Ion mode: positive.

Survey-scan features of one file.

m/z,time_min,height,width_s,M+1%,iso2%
384.286,10.61,9.8e3,2,-,-
405.254,10.61,9.7e3,1,-,-
463.742,10.61,9.2e3,1,-,-
331.845,10.61,8.7e3,3,-,-
842.518,10.61,8.2e3,2,-,-
733.023,10.61,8.1e3,1,-,-
753.539,10.61,8.1e3,2,-,-
701.551,10.61,7.8e3,2,-,-
736.585,10.61,7.6e3,2,-,-
385.276,10.61,7.4e3,2,-,-
484.282,10.61,7.3e3,3,-,-
461.801,10.61,7.2e3,2,-,-
609.524,10.61,7.1e3,2,-,-
599.501,10.61,7.0e3,3,-,-
775.038,10.61,7.0e3,2,-,-
380.771,10.61,6.5e3,2,-,-
716.512,10.61,6.4e3,2,-,-
806.081,10.61,6.3e3,1,-,-
373.752,10.61,6.2e3,2,-,-
746.025,10.61,6.1e3,1,-,-
229.893,10.61,5.5e3,1,-,-
423.722,10.61,5.5e3,2,-,-
223.987,10.61,5.5e3,4,-,-
765.495,10.61,5.4e3,2,-,-
369.741,10.61,5.4e3,2,-,-
408.786,10.61,5.4e3,3,-,-
270.625,10.61,5.4e3,3,-,-
799.675,10.61,5.2e3,2,-,-
476.307,10.61,5.2e3,3,-,-
502.495,10.61,5.1e3,2,-,-
345.208,10.61,4.7e3,2,-,-
794.073,10.61,4.7e3,1,-,-
763.471,10.61,4.5e3,2,-,-
611.537,10.61,4.3e3,2,-,-
739.467,10.61,3.6e3,2,-,-
389.255,10.61,3.3e3,2,-,-
627.533,10.61,2.3e4,3,37,-
577.519,10.61,1.8e4,3,40,-
421.226,10.61,1.4e4,2,-,-
143.980,10.61,1.0e4,3,-,-
